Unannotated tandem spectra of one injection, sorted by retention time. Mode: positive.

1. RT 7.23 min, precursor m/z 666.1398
309.191 <73> | 265.165 <189> | 243.152 <159> | 221.139 <295> | 199.125 <269> | 190.120 <104> | 188.104 <108> | 177.112 <696> | 168.107 <219> | 166.090 <119> | 155.099 <293> | 146.093 <298> | 144.075 <93> | 133.085 <1000> | 131.069 <96> | 124.080 <443> | 117.090 <77> | 102.066 <296>

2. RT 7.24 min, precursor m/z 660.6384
404.287 <134> | 265.164 <115> | 243.152 <148> | 232.130 <115> | 221.139 <340> | 210.116 <177> | 199.125 <243> | 188.103 <169> | 177.112 <709> | 175.096 <115> | 168.106 <158> | 166.090 <240> | 155.099 <326> | 146.093 <301> | 144.077 <135> | 133.085 <1000> | 124.080 <456> | 102.066 <322>

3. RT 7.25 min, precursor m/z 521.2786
382.307 <41> | 283.203 <38> | 265.191 <50> | 255.207 <69> | 157.105 <92> | 156.101 <1000> | 133.085 <44> | 129.109 <71> | 128.106 <938> | 102.066 <38> | 100.111 <119>

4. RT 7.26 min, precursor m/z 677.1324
309.192 <103> | 265.164 <157> | 243.152 <196> | 221.139 <440> | 199.125 <211> | 190.121 <109> | 188.103 <96> | 177.112 <645> | 168.107 <139> | 166.090 <103> | 155.099 <292> | 146.093 <371> | 144.076 <89> | 134.089 <76> | 133.085 <1000> | 131.070 <89> | 124.080 <460> | 102.066 <330>

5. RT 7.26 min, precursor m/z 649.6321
646.920 <147> | 279.842 <112> | 243.152 <164> | 221.139 <268> | 199.126 <151> | 188.104 <297> | 177.113 <755> | 168.107 <182> | 166.090 <254> | 156.101 <137> | 155.099 <254> | 146.093 <397> | 144.076 <127> | 133.086 <1000> | 131.069 <123> | 124.080 <565> | 117.090 <153> | 102.066 <525>

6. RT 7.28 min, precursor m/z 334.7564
334.758 <1000> | 326.753 <59> | 326.253 <182> | 325.752 <464> | 314.221 <50> | 257.197 <175> | 240.172 <45> | 238.217 <45> | 222.163 <99> | 213.148 <75> | 186.124 <89> | 130.104 <77> | 129.102 <969> | 121.100 <56> | 109.100 <67> | 101.106 <43> | 97.100 <67> | 95.084 <50>

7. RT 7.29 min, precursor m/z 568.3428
265.165 <117> | 243.151 <148> | 221.138 <264> | 210.116 <64> | 199.125 <256> | 190.120 <103> | 188.103 <103> | 177.112 <625> | 168.107 <181> | 166.091 <124> | 155.099 <332> | 146.093 <368> | 144.076 <98> | 133.085 <1000> | 131.070 <62> | 124.080 <551> | 117.090 <69> | 102.066 <427>

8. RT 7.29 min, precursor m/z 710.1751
309.192 <111> | 265.166 <208> | 243.152 <185> | 232.129 <116> | 221.138 <314> | 210.116 <108> | 199.126 <244> | 188.103 <128> | 177.112 <649> | 168.106 <150> | 166.090 <108> | 155.099 <261> | 146.093 <265> | 144.076 <131> | 133.085 <1000> | 124.080 <397> | 117.090 <126> | 102.066 <323>

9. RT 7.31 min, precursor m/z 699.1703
309.192 <118> | 265.164 <265> | 254.142 <83> | 243.153 <263> | 221.137 <310> | 210.117 <108> | 199.126 <283> | 190.121 <102> | 188.103 <200> | 177.112 <707> | 168.106 <249> | 166.090 <221> | 155.099 <245> | 146.093 <376> | 144.076 <137> | 133.085 <1000> | 124.080 <315> | 102.066 <253>

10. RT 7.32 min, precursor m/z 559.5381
265.165 <117> | 243.150 <122> | 232.129 <129> | 221.139 <333> | 210.117 <168> | 199.125 <216> | 188.103 <243> | 177.113 <729> | 168.107 <169> | 166.090 <193> | 156.101 <93> | 155.099 <337> | 146.093 <368> | 144.077 <237> | 133.085 <1000> | 124.080 <576> | 117.090 <88> | 102.067 <389>

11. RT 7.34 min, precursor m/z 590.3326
265.165 <140> | 243.151 <140> | 221.139 <287> | 210.116 <61> | 199.125 <244> | 190.120 <101> | 188.103 <103> | 177.112 <661> | 168.107 <187> | 166.090 <155> | 155.098 <362> | 146.093 <410> | 144.077 <119> | 133.085 <1000> | 131.069 <59> | 124.080 <602> | 117.090 <63> | 102.066 <440>

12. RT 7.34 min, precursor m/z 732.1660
458.262 <135> | 265.165 <235> | 243.151 <182> | 221.138 <341> | 199.126 <216> | 190.120 <129> | 177.112 <662> | 168.106 <173> | 166.090 <185> | 155.098 <285> | 146.093 <294> | 144.076 <117> | 134.090 <123> | 133.085 <1000> | 131.070 <114> | 124.079 <294> | 117.090 <115> | 102.066 <229>

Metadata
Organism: Photorhabdus or Xenorhabdus
Acquired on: impact
Preparation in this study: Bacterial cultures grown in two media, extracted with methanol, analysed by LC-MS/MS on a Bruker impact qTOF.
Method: Bruker impact qTOF LC-MS/MS
Material: bacterial culture extract
Extract: methanol
Data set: PhotoXeno Thai screen
Keywords: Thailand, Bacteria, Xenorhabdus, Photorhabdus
